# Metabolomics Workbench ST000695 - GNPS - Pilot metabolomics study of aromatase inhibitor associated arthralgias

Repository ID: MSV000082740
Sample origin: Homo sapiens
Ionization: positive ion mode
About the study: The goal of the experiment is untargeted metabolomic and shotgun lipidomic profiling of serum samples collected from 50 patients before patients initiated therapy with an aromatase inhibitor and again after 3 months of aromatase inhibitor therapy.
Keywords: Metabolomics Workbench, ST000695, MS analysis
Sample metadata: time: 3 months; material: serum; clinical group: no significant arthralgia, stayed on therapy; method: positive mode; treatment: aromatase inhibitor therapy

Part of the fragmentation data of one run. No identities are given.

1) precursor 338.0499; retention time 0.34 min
285.0309; 150
283.0336; 33
232.0299; 77
230.0332; 55
196.0549; 24
194.0574; 22
179.0302; 999
177.0331; 949
124.0338; 21
105.0850; 39
90.0565; 41
88.0592; 163
73.0311; 40
71.0345; 210

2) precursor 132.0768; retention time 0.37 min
94.9208; 50
90.0500; 465
86.0932; 999
86.0542; 106
69.0689; 42
69.0637; 63
68.0459; 126

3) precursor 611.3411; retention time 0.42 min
611.3394; 999
551.2333; 11
551.1988; 10
528.8439; 11
513.8777; 9
513.2673; 6
512.8752; 118
469.2221; 17
430.8689; 15
414.8980; 97
332.8961; 116
316.9217; 132
234.9177; 117
218.9446; 45
136.9402; 95

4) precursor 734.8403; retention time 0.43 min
734.8341; 999
701.7450; 85
636.8506; 203
578.9031; 232
570.8322; 269
554.8575; 908
538.8904; 336
538.7330; 274
496.9025; 104
472.8558; 408
464.7939; 104
456.8867; 645
440.9049; 146
398.9258; 96
390.8545; 85
374.8861; 83
334.8889; 118
332.8923; 137
318.9182; 96
316.9181; 353
300.9508; 279
292.8755; 966
276.9022; 223
234.9215; 96
234.9077; 82
218.9451; 110
136.9417; 199
112.8956; 156

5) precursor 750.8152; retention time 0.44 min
750.8061; 999
717.7564; 69
652.8453; 377
652.7764; 92
594.8771; 75
570.8325; 460
562.8763; 49
558.8588; 49
554.8655; 512
554.6808; 73
512.8708; 70
496.9008; 103
488.8362; 119
472.8549; 413
456.8806; 296
414.9031; 103
398.9341; 56
374.8855; 60
332.9001; 128
316.9183; 243
308.8479; 174
300.9481; 162
292.8778; 905
276.9015; 139
234.9194; 131
218.9445; 72
136.9429; 123
112.8967; 83

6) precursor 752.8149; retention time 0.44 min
752.8146; 999
654.9280; 74
654.8380; 409
588.7988; 237
572.8370; 280
570.8400; 156
556.8611; 388
554.8651; 179
474.9310; 79
474.8527; 522
472.8525; 252
458.8836; 233
456.8734; 77
398.9296; 72
392.9008; 249
376.8833; 98
374.8834; 105
332.8882; 143
316.9242; 206
310.8480; 102
308.8556; 76
294.8761; 672
292.8747; 334
234.9197; 104
218.9452; 145
136.9366; 93
114.8913; 76
112.8965; 76

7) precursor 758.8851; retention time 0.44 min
758.8849; 999
676.9030; 35
676.8600; 70
660.9336; 47
660.9029; 280
596.8629; 40
594.8840; 240
586.8051; 33
578.8999; 639
578.7491; 46
562.9277; 306
562.7667; 142
496.9019; 294
480.9271; 524
464.9586; 150
464.7873; 70
414.8994; 91
398.9244; 279
382.9514; 82
332.8982; 107
316.9207; 605
308.8517; 56
300.9461; 420
292.8781; 79
284.9646; 39
234.9153; 163
218.9438; 280
136.9397; 194

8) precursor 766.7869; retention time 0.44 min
766.7820; 769
734.0535; 44
668.8187; 643
610.8603; 60
602.7772; 60
594.8650; 59
586.8363; 196
586.8071; 469
586.7868; 59
570.8307; 941
512.8823; 220
496.8955; 216
488.8306; 559
472.8578; 344
414.8968; 99
406.8344; 130
390.8557; 292
332.8907; 258
316.9184; 332
308.9883; 57
308.8526; 334
292.8755; 999
276.9006; 61
234.9152; 315
218.9428; 141
210.8746; 112
136.9401; 216
112.8967; 181

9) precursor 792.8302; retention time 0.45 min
792.8226; 999
732.7891; 103
694.8776; 100
694.8459; 121
612.8478; 485
610.8408; 99
596.8749; 563
594.8712; 198
536.8298; 88
514.8759; 425
512.8775; 281
498.9001; 337
496.9020; 260
432.8696; 88
416.8997; 252
414.8956; 294
400.9270; 83
398.9268; 97
334.8940; 337
332.8919; 298
318.9190; 359
316.9213; 623
300.9448; 87
236.9108; 105
234.9166; 243
220.9445; 127
218.9434; 227
136.9394; 120

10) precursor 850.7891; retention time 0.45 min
850.7882; 999
752.8532; 135
752.8112; 493
670.8130; 117
670.7876; 197
654.8414; 301
588.7985; 219
572.8322; 249
572.8135; 310
570.8163; 98
556.8554; 262
554.8568; 126
498.8851; 110
490.8810; 127
490.8174; 100
474.8585; 406
472.8526; 107
416.8864; 134
392.9114; 209
392.8487; 97
332.8949; 144
316.9200; 226
310.8546; 152
300.9554; 128
294.8733; 451
292.8790; 283
234.9170; 242
136.9409; 155

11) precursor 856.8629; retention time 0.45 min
856.8563; 999
774.8758; 88
758.8824; 358
692.8357; 100
676.8826; 305
660.9063; 309
660.7469; 88
594.8757; 239
578.9037; 538
578.7305; 47
562.9694; 44
562.9299; 151
562.7659; 62
512.8811; 58
496.8978; 338
480.9282; 450
464.9554; 64
414.8925; 92
398.9293; 150
398.9105; 46
382.9483; 96
332.8939; 129
316.9218; 489
308.8490; 57
300.9476; 205
234.9156; 107
218.9438; 132
136.9399; 95

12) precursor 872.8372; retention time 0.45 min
872.8354; 999
806.9624; 20
775.8052; 39
774.8979; 67
774.8502; 595
774.7894; 29
692.8975; 28
692.8523; 289
676.8784; 343
610.8603; 61
610.8331; 91
594.8692; 455
578.9045; 393
578.7384; 38
512.8749; 262
496.9030; 329
496.8832; 110
496.8244; 31
480.9274; 95
430.8633; 22
414.8943; 197
398.9252; 175
332.8930; 223
316.9200; 532
300.9480; 107
234.9163; 185
218.9443; 166
136.9404; 83

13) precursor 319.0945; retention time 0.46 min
274.9120; 108
258.9861; 31
236.9195; 292
220.9455; 453
218.9460; 211
176.8759; 54
138.9397; 999
136.9418; 568
94.9312; 81

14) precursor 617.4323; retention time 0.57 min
617.4360; 999
615.2026; 22
608.9210; 121
600.4568; 64
599.2255; 28
583.2585; 28
557.2684; 27
557.2360; 34
455.1517; 31
453.1641; 624
437.2073; 36
427.1399; 24
426.1429; 48
425.1367; 622
423.7718; 30
415.2675; 24
411.1666; 29
409.1575; 125
365.2556; 28
239.1520; 36
231.1678; 22
205.1486; 21
203.1674; 40
189.1594; 28
161.1138; 22
147.1022; 33
101.0974; 26
89.0612; 54

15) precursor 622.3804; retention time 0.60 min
622.3795; 909
454.1620; 65
453.1648; 250
432.2398; 181
432.2239; 42
426.1222; 32
415.2189; 167
415.1973; 161
404.2127; 280
387.1835; 435
281.1384; 90
267.1204; 84
219.1753; 999
208.1546; 55
208.0947; 37
177.1163; 51
147.0646; 28
133.0865; 27
121.0632; 59
119.0863; 95
112.8987; 24
105.0737; 39
89.0626; 36
59.0521; 27

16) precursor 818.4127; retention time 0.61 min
818.4078; 180
432.2387; 449
415.2122; 999
404.2070; 117
387.1803; 224
281.1391; 52
135.0812; 26
119.0869; 107

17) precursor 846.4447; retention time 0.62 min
846.4402; 142
432.2373; 392
415.2105; 999
397.2014; 22
295.1185; 23
281.1395; 90
135.0817; 42
119.0870; 126

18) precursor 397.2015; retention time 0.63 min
397.2003; 999
380.2057; 23
277.0196; 20
276.9350; 20
263.1438; 39
263.1225; 72
199.1206; 17
195.1220; 17
166.0759; 15
133.0663; 112
129.0495; 27
119.0876; 641
91.0550; 34

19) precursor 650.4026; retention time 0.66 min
650.4045; 999
641.9135; 65
456.1847; 171
456.1662; 115
455.1864; 33
454.1641; 151
437.1856; 54
432.2390; 298
416.2014; 84
415.2145; 613
281.1407; 84
236.1581; 32
235.1042; 24
234.1886; 16
219.1738; 681
203.1497; 29
135.0776; 60
119.0862; 160

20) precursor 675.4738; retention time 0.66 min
675.4808; 999
671.7009; 33
666.9609; 48
658.4871; 25
626.9144; 8
454.1692; 20
453.1654; 260
437.1892; 187
433.2534; 20
416.2167; 42
415.2130; 20
261.0669; 21
247.1916; 15
234.1702; 15
205.1592; 14
191.1279; 13
177.1114; 17
176.1365; 13
175.1429; 8
159.1409; 26
147.0989; 17
145.1209; 21
133.0904; 37
133.0817; 7
131.1098; 7
117.0951; 10
89.0585; 14
59.0530; 17

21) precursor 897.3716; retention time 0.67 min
897.3781; 149
483.1690; 655
453.1682; 999

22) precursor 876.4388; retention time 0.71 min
859.4219; 53
462.2763; 417
462.2313; 27
461.2750; 653
460.2715; 373
445.2126; 999
444.2122; 32
443.2034; 30
432.2362; 278
417.2162; 92
416.2133; 118
415.2131; 745
281.1393; 50
252.1023; 42
224.1075; 30
194.1185; 210
119.0866; 99

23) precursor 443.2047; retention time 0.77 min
426.3347; 127
426.3185; 354
425.3192; 212
408.3204; 416
390.3083; 81
383.3260; 40
195.0405; 172
133.0640; 47
119.0854; 999
59.0636; 111
59.0567; 53

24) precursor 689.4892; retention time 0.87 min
689.4903; 999
569.1120; 23
495.2581; 25
453.1732; 155
453.1558; 77
437.1942; 84
416.2173; 6
416.2029; 12
415.2073; 29
391.1669; 17
275.2757; 115
275.1507; 9
274.2745; 238
203.1669; 12
195.0345; 20
177.1092; 6
159.1412; 18
145.1224; 29
133.0800; 16
89.0630; 16

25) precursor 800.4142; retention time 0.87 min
800.4119; 178
432.2408; 223
415.2102; 999
397.1979; 21
386.2076; 270
369.1831; 533
313.1210; 129
281.1375; 49
135.0795; 35
119.0861; 110

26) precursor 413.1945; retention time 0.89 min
413.1958; 999
396.3059; 175
396.2756; 28
360.0274; 40
353.0344; 178
329.2688; 52
311.0139; 236
293.0044; 523
283.1845; 24
279.1219; 451
263.1309; 46
250.9923; 56
247.0120; 34
245.1149; 45
232.9846; 358
195.0363; 30
173.1037; 47
157.1030; 45
149.1332; 35
135.0809; 39
133.0654; 949
123.0807; 39
119.0819; 31
105.0739; 29
83.0499; 26
59.0609; 46

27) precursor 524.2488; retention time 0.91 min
524.2505; 152
507.2278; 61
451.1633; 999
450.1563; 37
433.1550; 72
395.1006; 188
394.0933; 20
387.1930; 87
377.0933; 58
339.0378; 33
331.1302; 122

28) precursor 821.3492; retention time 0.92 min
804.5793; 54
453.1694; 983
437.1931; 999
423.1544; 35
407.1830; 615
407.1406; 117
159.1386; 28

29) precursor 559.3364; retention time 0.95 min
559.3381; 999
557.6169; 16
550.9055; 35
542.4092; 92
542.3739; 28
523.3002; 31
503.1754; 24
503.1531; 24
499.1805; 31
497.1581; 11
453.1689; 77
437.1880; 18
416.2509; 35
409.1828; 14
365.2902; 13
365.1358; 122
317.1729; 12
178.1134; 8
177.1166; 20
173.1194; 9
172.1341; 19
159.1339; 13
133.0828; 15
103.0748; 15
89.0599; 18
59.0620; 70
59.0521; 12
57.0730; 9

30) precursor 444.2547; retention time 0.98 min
444.2585; 999
427.3376; 18
427.2139; 158
427.1299; 14
426.3492; 23
409.3177; 31
408.3589; 18
399.1970; 240
391.3330; 13
391.3118; 35
385.2355; 17
363.3288; 31
363.2820; 13
343.1314; 203
293.1317; 11
287.0686; 60
283.1148; 15
279.1176; 15
265.1410; 14
227.0467; 32
175.0601; 22
175.0171; 12
147.1157; 12
135.0782; 18
133.0661; 17
119.0853; 188
91.0574; 19
59.0625; 85

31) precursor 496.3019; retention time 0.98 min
496.3061; 999
479.3595; 31
479.3255; 62
479.1340; 31
438.1976; 104
437.1916; 60
436.1574; 58
397.2028; 163
283.1884; 24
177.1211; 28
119.0875; 47
100.1137; 254

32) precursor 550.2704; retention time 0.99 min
550.2748; 999
533.3817; 113
533.2584; 15
515.3741; 176
505.2249; 117
497.3560; 50
494.2091; 173
490.2980; 21
477.1774; 19
477.1457; 17
461.3717; 8
449.1488; 192
421.1141; 33
407.1933; 15
393.0842; 62
385.1912; 26
385.1718; 19
337.0163; 18
321.0328; 14
265.1083; 32
263.1168; 19
260.9950; 9
189.1451; 5
129.0545; 7
119.0511; 13
105.0674; 10

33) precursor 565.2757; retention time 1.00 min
565.2809; 999
556.8994; 132
548.2794; 56
547.4189; 28
529.3497; 14
509.2121; 122
506.2305; 52
505.3210; 117
505.1464; 14
478.1706; 26
449.1289; 11
393.1118; 12
371.0667; 41
371.0591; 56
365.2444; 11
329.0132; 16
319.2526; 21
305.2354; 26
253.0977; 14
203.1637; 17
195.0359; 95
175.1339; 20
159.1373; 69
145.1251; 14
116.9681; 13
103.0801; 18
89.0593; 20
59.0630; 102

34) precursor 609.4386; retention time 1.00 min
609.4345; 819
600.9202; 94
493.1105; 50
437.1997; 66
195.0357; 999
191.1277; 24
177.1181; 21
159.1399; 36
134.9808; 42
116.9663; 83
115.1157; 22
89.0605; 26
59.0511; 23

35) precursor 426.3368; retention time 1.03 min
426.3344; 999
417.8145; 276
409.3498; 33
409.3140; 748
409.1708; 25
373.2696; 32
366.1801; 16
283.1783; 259
217.1440; 109
215.2015; 42
177.1115; 95
159.0985; 62
149.0215; 30
133.0849; 112
117.0937; 18
101.0587; 171
89.0623; 81
71.0880; 55
57.0744; 37

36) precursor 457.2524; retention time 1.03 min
457.2523; 999
440.3449; 9
439.3542; 25
422.3378; 12
397.1367; 6
386.3144; 12
359.9547; 6
355.2059; 84
337.2055; 229
230.2498; 29
175.1125; 8
174.1399; 12
161.1319; 88
156.1410; 20
135.0789; 12
133.1009; 50
119.0847; 15
59.0628; 201

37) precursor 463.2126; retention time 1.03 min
463.2091; 999
446.1279; 24
433.1786; 24
422.1824; 47
421.1843; 24
381.1169; 79
227.0247; 52
195.0352; 36
120.0881; 28
119.0821; 6
59.0632; 202

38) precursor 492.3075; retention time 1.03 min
492.3090; 999
483.8500; 167
475.3158; 16
475.2924; 222
475.2373; 70
474.2923; 78
474.2831; 47
433.2109; 74
419.2322; 197
363.1753; 240
307.1041; 216
251.0453; 68
184.0741; 190
104.1054; 69
89.0591; 67
60.0753; 6
59.0673; 44
59.0509; 11

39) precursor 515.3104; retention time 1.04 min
515.3113; 999
498.3777; 19
416.2229; 19
321.2491; 40
261.1041; 7
159.1166; 8
135.0828; 5
119.0842; 15
100.1111; 12
59.0627; 143

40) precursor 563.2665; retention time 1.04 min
563.2715; 999
195.0370; 168
116.9707; 40
59.0637; 142

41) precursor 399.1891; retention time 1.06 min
343.1329; 999
339.0568; 25
338.9722; 206
321.2311; 24
321.2108; 97
317.1212; 48
299.1715; 94
296.2925; 35
287.0833; 58
287.0611; 150
283.1111; 79
279.0341; 23
256.9666; 33
235.1539; 52
227.0506; 82
159.1134; 26
147.0786; 37
135.0839; 75
133.0623; 63
129.0717; 39
127.0530; 31
120.0880; 30
119.0849; 449
115.0502; 22
107.0854; 28
83.0519; 46
59.0658; 37

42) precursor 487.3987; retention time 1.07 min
470.3947; 889
470.3705; 303
470.2744; 114
469.3955; 303
452.3794; 707
434.3865; 292
434.3671; 474
427.2149; 72
416.3664; 999
339.1231; 64
299.2641; 635
281.2633; 117
281.2475; 741
183.1354; 47
135.1201; 81
119.0863; 153
116.9651; 38
59.0640; 134

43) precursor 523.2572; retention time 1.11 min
523.2568; 999
506.2324; 456
463.1432; 40
450.1436; 882
449.1515; 39
394.0899; 183
393.0987; 146
265.1092; 240
130.0588; 21

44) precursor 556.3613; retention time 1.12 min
556.3616; 725
539.4480; 105
539.4276; 125
539.4025; 58
538.3475; 75
521.4186; 999
503.4153; 290
503.3932; 84
503.3142; 44
497.2038; 268
496.2005; 43
485.3878; 181
467.3823; 84
443.3855; 41
439.2461; 61
407.3075; 39
390.3543; 38
387.3473; 51
387.3098; 38
379.2694; 38
371.2245; 75
327.2095; 88
263.1286; 40
207.1800; 33
119.0891; 53
111.0443; 31
104.1083; 40
87.0438; 60

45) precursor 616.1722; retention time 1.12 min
616.1702; 999
607.9352; 93
599.4529; 72
599.4276; 140
557.1662; 46
500.2356; 44
459.2879; 31
459.2751; 10
274.2706; 73
249.1743; 31
229.2217; 44
191.1214; 27
177.1075; 26
159.1338; 37
133.0855; 42
89.0625; 44
59.0512; 7

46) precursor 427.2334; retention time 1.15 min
427.2355; 999
410.2824; 50
324.3264; 29
159.1316; 31
119.0837; 9
59.0644; 390

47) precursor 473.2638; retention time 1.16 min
473.2608; 999
412.9711; 8
397.2007; 23
391.1908; 8
195.0353; 342
134.9798; 23
116.9685; 38
59.0629; 253

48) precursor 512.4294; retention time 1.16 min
512.4316; 524
495.3909; 188
477.3900; 999
477.3702; 211
468.3686; 372
468.3372; 232
459.3820; 911
449.3723; 319
441.3872; 135
441.3668; 316
431.3855; 335
417.3571; 176
351.2532; 81
344.2617; 120
337.2433; 118
327.2024; 525
318.3130; 134
318.3054; 153
318.2926; 493
217.0975; 127
185.1007; 117
184.0747; 666
133.0852; 112
104.1080; 153
81.0732; 58

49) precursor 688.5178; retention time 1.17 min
688.5178; 999
671.4884; 111
671.3280; 26
653.3239; 13
653.3007; 49
653.2662; 21
615.2479; 15
597.2481; 40
494.3296; 34
494.3134; 11
274.2737; 332
217.1776; 9
184.0707; 11
173.1431; 8
159.1397; 23
103.0778; 8
59.0500; 15

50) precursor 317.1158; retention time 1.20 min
317.1136; 999
300.2837; 10
300.2603; 99
299.2550; 10
282.2540; 264
281.2491; 38
274.9702; 29
264.2391; 56
257.0609; 28
256.9617; 237
246.2206; 27
196.9896; 8
196.9518; 56
156.1447; 14
154.9390; 29
136.9295; 27
110.1018; 18
109.1045; 18
98.9752; 34
96.0887; 11
95.0889; 39

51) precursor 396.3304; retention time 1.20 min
396.3279; 329
379.3039; 999
379.2119; 308
287.1041; 37
273.2383; 36
261.1574; 75
261.1451; 44
249.0770; 52
239.1498; 333
195.1181; 54
177.1101; 46
151.0966; 34
149.0223; 436
146.1194; 33
133.0873; 109
113.1341; 26
101.0600; 130
89.0585; 94
